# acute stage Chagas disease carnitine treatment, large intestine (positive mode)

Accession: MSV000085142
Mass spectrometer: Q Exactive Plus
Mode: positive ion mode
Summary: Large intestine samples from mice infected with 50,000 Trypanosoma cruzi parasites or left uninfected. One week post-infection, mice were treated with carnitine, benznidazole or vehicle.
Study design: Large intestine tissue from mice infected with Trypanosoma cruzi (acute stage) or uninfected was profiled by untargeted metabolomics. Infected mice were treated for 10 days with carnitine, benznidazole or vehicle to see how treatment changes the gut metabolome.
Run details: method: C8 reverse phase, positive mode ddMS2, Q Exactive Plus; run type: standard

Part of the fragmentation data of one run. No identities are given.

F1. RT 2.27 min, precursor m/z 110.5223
87.004:100, 77.999:50, 88.005:19, 89.002:8, 86.007:5, 97.010:5, 78.999:4, 96.010:4, 72.938:3, 77.002:2

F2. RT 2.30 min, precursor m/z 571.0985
301.072:100, 293.013:18, 302.075:14, 569.312:7, 303.069:3, 294.015:2

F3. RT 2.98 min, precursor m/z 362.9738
116.053:100, 88.022:69, 360.977:42, 59.991:23, 362.973:16, 118.049:15, 231.970:12, 117.057:11, 90.018:8, 72.081:5

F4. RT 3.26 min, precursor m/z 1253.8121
264.268:100, 604.602:35, 265.272:19, 605.606:18, 766.652:14, 586.591:10, 252.268:9, 282.278:8, 767.657:6, 95.086:4

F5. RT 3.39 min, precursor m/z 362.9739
116.053:100, 88.022:69, 360.977:45, 59.991:22, 362.973:16, 118.049:14, 117.057:11, 231.970:10, 90.018:10, 72.081:5

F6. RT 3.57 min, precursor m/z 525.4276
525.426:100, 507.416:84, 508.418:35, 69.045:21, 171.015:15, 509.400:15, 271.129:14, 153.003:13, 255.134:8, 439.317:7

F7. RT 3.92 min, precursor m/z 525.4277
525.426:100, 507.416:92, 508.418:35, 69.045:20, 509.398:17, 171.015:17, 271.129:15, 153.003:14, 439.315:9, 171.040:8

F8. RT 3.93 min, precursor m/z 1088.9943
1088.990:100, 1086.974:15, 184.073:1, 264.268:1

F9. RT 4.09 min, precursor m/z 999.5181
286.990:100, 931.527:46, 932.531:22, 933.545:11, 124.938:9, 997.716:7, 268.979:7, 308.971:7, 287.994:6, 164.930:6

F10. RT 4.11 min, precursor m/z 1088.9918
1088.990:100, 1086.975:10, 81.070:1

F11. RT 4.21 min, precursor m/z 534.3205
366.131:100, 332.143:47, 320.143:46, 368.129:22, 367.135:19, 334.143:12, 322.140:8, 321.146:7, 133.966:7, 170.015:6

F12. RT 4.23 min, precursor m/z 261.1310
261.130:100, 57.071:12, 259.170:9, 58.066:1, 241.153:1, 205.122:1, 259.283:1, 124.111:1, 94.871:1

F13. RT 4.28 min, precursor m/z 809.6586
184.073:100, 86.097:42, 125.000:20, 146.982:7, 60.081:6, 185.077:5, 71.074:5, 67.055:4, 104.107:4, 98.984:3

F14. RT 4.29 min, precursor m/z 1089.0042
1088.990:100, 1086.974:12, 292.299:1, 308.973:1

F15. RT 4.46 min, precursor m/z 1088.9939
1088.990:100, 1086.975:13

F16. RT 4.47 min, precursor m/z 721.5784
397.274:100, 721.577:47, 398.277:21, 184.073:12, 347.292:5, 81.070:5, 292.301:5, 579.530:5, 57.071:5, 597.481:5

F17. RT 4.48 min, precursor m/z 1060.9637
1060.961:100, 788.517:5, 1058.952:2, 286.991:2, 789.520:2, 167.980:2, 124.938:1, 292.301:1, 856.573:1, 184.073:1

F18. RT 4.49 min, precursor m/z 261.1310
261.130:100, 57.071:6, 259.170:6, 241.154:1, 205.123:1, 58.066:1, 162.127:1, 219.173:1, 136.086:1, 199.089:1

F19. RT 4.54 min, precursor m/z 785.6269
184.073:100, 86.097:30, 125.000:21, 60.081:6, 185.077:4, 785.624:4, 71.074:3, 95.086:3, 98.985:3, 67.055:3

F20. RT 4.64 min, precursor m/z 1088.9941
1088.990:100, 1086.975:15

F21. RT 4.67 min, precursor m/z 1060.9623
1060.961:100, 788.517:3, 1058.924:2, 124.937:2, 167.979:2, 789.513:2, 292.300:1, 790.516:1, 286.989:1, 90.977:1

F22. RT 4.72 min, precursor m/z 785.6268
184.073:100, 86.097:30, 125.000:20, 60.081:5, 785.625:5, 95.086:5, 98.984:4, 67.055:3, 71.073:3, 185.077:3

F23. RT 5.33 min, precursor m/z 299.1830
299.182:100, 116.053:33, 88.022:32, 59.991:8, 253.177:5, 184.889:2, 117.056:2, 64.978:2, 57.070:2, 58.066:1

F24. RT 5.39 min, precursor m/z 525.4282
507.416:100, 525.426:98, 508.418:40, 69.045:22, 171.014:19, 509.397:18, 523.605:14, 271.128:13, 70.042:12, 153.003:9

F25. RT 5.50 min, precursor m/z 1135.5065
286.990:100, 931.527:56, 444.946:41, 308.972:39, 376.959:33, 164.930:30, 932.531:22, 290.961:19, 933.538:12, 124.937:9

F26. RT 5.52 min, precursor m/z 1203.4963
286.990:100, 308.971:53, 931.527:52, 444.946:44, 164.930:40, 376.959:38, 512.934:28, 932.530:24, 290.961:22, 933.540:11

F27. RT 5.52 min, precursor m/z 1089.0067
1086.974:100, 164.930:78, 308.971:74, 444.945:52, 376.959:49, 290.961:33, 286.990:31, 226.951:22, 124.937:21, 90.977:21

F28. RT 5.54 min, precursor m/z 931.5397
286.990:100, 931.527:24, 124.937:7, 268.979:6, 287.993:5, 142.948:4, 485.203:4, 305.000:3, 465.234:2

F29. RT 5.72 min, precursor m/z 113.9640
89.002:100, 90.001:22, 98.008:18, 79.997:14, 72.938:13, 81.996:8, 91.001:7, 92.000:4, 80.996:4, 112.018:3

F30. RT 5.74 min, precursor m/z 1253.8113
264.268:100, 604.602:36, 265.271:16, 766.653:14, 605.605:14, 586.590:9, 252.268:8, 282.278:8, 928.701:6, 767.657:6

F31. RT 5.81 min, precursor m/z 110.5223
87.004:100, 77.999:54, 88.005:35, 89.002:13, 78.999:6, 97.010:6, 96.010:5, 86.007:4, 98.007:3, 68.994:3

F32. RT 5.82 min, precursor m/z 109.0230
87.004:100, 77.999:53, 88.005:7, 86.007:6, 96.009:5, 72.938:4, 68.994:3, 77.002:3, 99.014:2, 90.948:2

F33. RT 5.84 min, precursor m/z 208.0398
84.960:100, 115.964:61, 125.986:32, 117.960:23, 165.991:8, 116.972:8, 143.997:8, 156.990:5, 184.001:5, 102.971:4

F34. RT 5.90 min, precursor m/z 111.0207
87.004:100, 77.999:49, 88.005:29, 89.002:15, 78.999:7, 97.010:5, 72.938:4, 96.010:4, 98.007:3

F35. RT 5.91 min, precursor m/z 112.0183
87.004:100, 88.005:82, 77.999:54, 89.002:41, 97.010:17, 79.000:15, 72.938:12, 90.948:5, 98.007:4, 79.997:3

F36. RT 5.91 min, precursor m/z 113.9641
72.938:100, 89.002:98, 90.001:28, 91.001:27, 113.964:22, 79.997:22, 98.007:21, 92.000:20, 81.996:15, 82.995:12

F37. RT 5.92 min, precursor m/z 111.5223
87.004:100, 77.999:51, 88.005:26, 89.002:12, 78.999:7, 97.010:6, 96.010:6, 72.938:5, 110.020:4, 90.948:3

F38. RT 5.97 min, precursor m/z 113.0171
89.002:100, 88.005:93, 72.938:71, 98.007:18, 90.001:15, 91.001:14, 78.999:12, 97.010:12, 79.997:11, 81.996:6

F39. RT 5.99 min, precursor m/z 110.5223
87.004:100, 77.999:49, 88.005:25, 89.002:9, 86.007:5, 72.938:5, 78.999:5, 97.010:5, 96.010:5, 77.002:4

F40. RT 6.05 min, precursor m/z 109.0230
87.004:100, 77.999:55, 88.005:9, 86.007:5, 96.010:4, 77.001:3, 72.938:3, 68.994:2, 90.948:2, 97.010:2

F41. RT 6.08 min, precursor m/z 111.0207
87.004:100, 77.999:52, 88.005:21, 89.002:7, 78.999:4, 96.010:4, 97.010:3, 72.938:3, 86.007:3, 90.948:3

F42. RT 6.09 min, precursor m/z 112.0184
87.004:100, 77.999:67, 88.005:54, 89.002:24, 72.938:20, 97.010:11, 78.999:11, 96.010:8, 90.948:7, 70.942:2

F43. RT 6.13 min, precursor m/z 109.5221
87.004:100, 77.999:55, 88.005:14, 86.007:5, 77.002:3, 96.010:3, 97.010:3, 72.938:3, 90.948:2, 79.000:2

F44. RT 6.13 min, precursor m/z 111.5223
87.004:100, 77.999:57, 88.005:21, 89.002:7, 96.010:5, 72.938:4, 97.010:3, 78.999:3, 68.994:2, 90.948:2

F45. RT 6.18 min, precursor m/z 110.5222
87.004:100, 77.999:53, 88.005:16, 86.007:6, 89.002:5, 96.010:4, 72.938:4, 78.999:3, 77.002:3, 90.948:3

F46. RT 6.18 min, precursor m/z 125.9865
84.960:100, 124.087:26, 67.936:17, 85.946:9, 102.971:4, 84.938:4, 83.061:4, 102.949:3, 124.039:3, 125.986:3

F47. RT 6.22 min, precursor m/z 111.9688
87.004:100, 77.999:46, 88.005:35, 72.938:27, 89.002:15, 97.010:6, 90.948:6, 78.999:3, 96.010:3, 70.942:2

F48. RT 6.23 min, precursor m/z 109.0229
87.004:100, 77.999:55, 96.010:5, 88.004:5, 86.007:5, 77.002:4, 72.938:4

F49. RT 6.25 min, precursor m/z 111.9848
87.004:100, 77.999:48, 88.005:33, 72.938:29, 89.002:14, 97.010:7, 90.948:6, 96.009:5, 70.942:2, 78.999:2

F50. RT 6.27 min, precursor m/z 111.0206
87.004:100, 77.999:53, 88.005:22, 89.002:9, 97.010:4, 72.938:3, 96.010:3, 86.007:2, 77.002:2, 90.948:2

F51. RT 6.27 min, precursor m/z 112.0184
87.004:100, 77.999:48, 88.005:38, 72.938:31, 89.002:17, 97.010:9, 78.999:7, 90.948:7, 90.001:3

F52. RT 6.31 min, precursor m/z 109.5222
87.004:100, 77.999:52, 88.005:19, 96.010:6, 86.007:6, 78.999:3, 97.010:3, 72.938:3, 77.002:2, 90.948:2

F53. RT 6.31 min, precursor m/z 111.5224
87.004:100, 77.999:56, 88.005:20, 89.002:8, 96.010:6, 97.010:5, 72.938:4, 79.000:4, 90.948:2, 68.994:2

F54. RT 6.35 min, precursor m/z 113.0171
72.938:100, 89.002:34, 88.005:28, 90.948:12, 97.010:7, 70.942:6, 98.008:6, 79.997:5, 90.001:4

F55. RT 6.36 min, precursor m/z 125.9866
84.960:100, 67.935:23, 124.087:16, 85.946:13, 84.938:6, 102.949:5, 102.971:5, 124.040:3, 117.935:3, 103.956:3

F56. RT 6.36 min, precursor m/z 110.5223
87.004:100, 77.999:52, 88.005:20, 89.002:8, 86.007:5, 96.009:5, 97.010:4, 78.999:3, 77.002:3, 72.938:3

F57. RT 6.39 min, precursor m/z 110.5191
87.004:100, 77.999:49, 88.005:23, 89.002:10, 97.010:4, 78.999:4, 86.007:4, 72.938:3, 96.010:3, 70.942:3

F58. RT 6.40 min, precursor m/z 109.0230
87.004:100, 77.999:48, 88.005:7, 86.007:6, 96.010:4, 72.937:4, 77.002:2, 68.994:2

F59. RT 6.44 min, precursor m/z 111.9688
87.004:100, 88.005:88, 72.938:61, 77.999:42, 89.002:37, 97.010:22, 90.948:13, 78.999:11, 98.007:9, 70.942:7

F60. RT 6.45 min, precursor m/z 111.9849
88.005:100, 87.004:84, 72.938:61, 77.999:46, 89.002:33, 97.010:18, 78.999:12, 90.948:10, 70.942:8, 71.941:7

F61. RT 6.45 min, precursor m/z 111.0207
87.004:100, 77.999:47, 88.005:37, 89.002:16, 97.010:7, 78.999:4, 96.010:4, 70.942:3, 72.938:3, 98.007:3

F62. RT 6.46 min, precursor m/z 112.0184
87.004:100, 88.005:78, 72.938:64, 77.999:43, 89.002:24, 97.010:15, 90.948:12, 78.999:9, 70.942:8, 98.008:8

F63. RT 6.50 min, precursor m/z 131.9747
89.940:100, 122.019:85, 71.930:64, 107.951:55, 99.004:40, 72.938:27, 78.998:19, 125.961:17, 97.008:17, 80.993:15

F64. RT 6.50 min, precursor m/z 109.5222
87.004:100, 77.999:53, 88.005:37, 97.010:8, 86.007:6, 78.999:6, 96.010:4, 72.938:4, 77.002:2, 90.948:2

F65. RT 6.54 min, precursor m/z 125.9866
84.960:100, 67.935:18, 85.946:12, 124.087:10, 102.971:5, 102.948:5, 84.938:5, 81.070:3, 124.040:3, 103.956:3

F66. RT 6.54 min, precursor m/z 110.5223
87.004:100, 88.005:49, 77.999:49, 89.002:16, 97.010:9, 78.999:9, 70.942:6, 86.007:5, 98.007:4, 96.010:3

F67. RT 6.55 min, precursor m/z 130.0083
89.940:100, 71.930:53, 107.951:50, 97.008:38, 78.998:34, 122.019:34, 72.938:27, 55.935:23, 99.004:14, 120.024:14

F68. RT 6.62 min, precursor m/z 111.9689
72.938:100, 88.005:72, 87.004:57, 89.002:36, 77.999:27, 90.948:19, 97.010:17, 70.942:13, 78.999:9, 98.008:7

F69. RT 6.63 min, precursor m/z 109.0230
87.004:100, 77.999:48, 88.005:22, 86.007:6, 97.010:5, 96.010:5, 72.938:3, 77.002:3, 78.999:3

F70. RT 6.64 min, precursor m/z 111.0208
87.004:100, 88.005:60, 77.999:46, 89.002:23, 97.010:10, 78.999:10, 70.942:8, 79.997:5, 98.007:5, 96.010:5

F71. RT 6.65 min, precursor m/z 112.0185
72.938:100, 88.005:77, 87.004:69, 77.999:34, 89.002:31, 97.010:19, 90.948:18, 79.000:13, 70.942:11, 98.008:8

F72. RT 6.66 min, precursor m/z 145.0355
121.966:100, 62.930:44, 123.964:33, 103.956:23, 122.019:22, 64.928:13, 105.954:7, 124.015:7, 131.962:4, 84.960:3

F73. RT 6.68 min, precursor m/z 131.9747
89.940:100, 122.019:91, 71.930:60, 107.951:56, 99.004:40, 72.938:27, 78.998:21, 80.993:21, 97.008:20, 125.961:17

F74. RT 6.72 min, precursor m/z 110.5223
87.004:100, 88.005:59, 77.999:51, 89.002:18, 70.942:14, 97.010:11, 78.999:8, 96.010:5, 86.007:5, 98.008:4

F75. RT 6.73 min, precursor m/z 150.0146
105.963:100, 107.960:39, 121.966:35, 123.964:27, 105.034:21, 62.930:13, 64.928:12, 140.030:11, 121.028:9, 67.935:8

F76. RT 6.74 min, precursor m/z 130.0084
89.940:100, 71.930:54, 107.951:53, 97.008:44, 122.019:40, 78.998:37, 72.938:24, 55.935:22, 99.004:17, 120.024:16

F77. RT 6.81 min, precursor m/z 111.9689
72.938:100, 88.005:36, 87.004:30, 90.948:16, 77.999:15, 89.002:14, 70.942:10, 97.010:7, 71.941:5, 98.007:4

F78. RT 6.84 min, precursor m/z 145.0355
121.966:100, 62.930:44, 123.964:31, 103.956:21, 122.019:18, 64.928:12, 105.954:6, 124.015:6, 84.960:4, 131.962:3

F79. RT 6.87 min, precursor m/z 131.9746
89.940:100, 122.019:83, 71.930:64, 107.951:48, 99.004:38, 72.938:25, 78.997:23, 97.008:21, 80.993:18, 104.009:14

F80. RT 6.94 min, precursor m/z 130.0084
89.940:100, 71.930:59, 107.951:51, 97.008:48, 78.998:37, 122.019:37, 72.938:29, 55.935:19, 99.004:17, 120.024:13

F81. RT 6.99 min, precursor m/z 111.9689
72.938:100, 88.005:32, 87.004:24, 90.948:17, 70.942:11, 89.002:10, 77.999:10, 97.010:8, 71.941:4, 78.999:4

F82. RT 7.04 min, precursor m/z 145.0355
121.966:100, 62.930:36, 123.964:30, 103.956:20, 122.019:17, 64.928:9, 105.954:6, 124.015:6, 84.960:3, 131.962:3

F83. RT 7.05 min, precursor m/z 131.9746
89.940:100, 122.019:85, 71.930:66, 107.951:52, 99.004:41, 72.938:30, 97.008:23, 80.993:19, 78.997:18, 104.009:15

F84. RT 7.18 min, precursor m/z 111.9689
72.938:100, 87.004:26, 88.005:26, 90.948:18, 89.002:14, 70.942:11, 77.999:8, 97.010:6, 71.941:4, 98.008:3

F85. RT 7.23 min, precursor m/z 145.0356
121.966:100, 62.930:37, 123.964:30, 103.956:21, 122.019:14, 64.928:10, 105.954:7, 124.015:4, 84.960:4, 131.962:3

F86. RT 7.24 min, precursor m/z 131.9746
89.940:100, 122.019:68, 71.930:60, 107.951:49, 99.004:30, 72.938:28, 97.008:21, 78.997:16, 80.993:15, 125.961:13

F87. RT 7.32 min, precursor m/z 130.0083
89.940:100, 71.930:57, 107.951:52, 97.008:42, 78.998:39, 122.019:35, 72.938:27, 55.935:24, 99.004:14, 125.961:12

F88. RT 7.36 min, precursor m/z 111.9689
72.938:100, 88.005:31, 87.005:23, 90.948:15, 89.002:12, 70.942:11, 77.999:11, 97.010:8, 79.000:4, 71.941:4

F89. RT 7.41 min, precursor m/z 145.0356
121.966:100, 62.930:41, 123.964:32, 103.956:21, 122.019:16, 64.928:12, 105.954:6, 84.960:4, 131.962:4, 124.015:4

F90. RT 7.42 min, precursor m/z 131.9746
89.940:100, 122.019:73, 71.930:61, 107.951:59, 99.004:34, 72.938:26, 97.008:19, 78.997:19, 125.961:14, 80.993:13
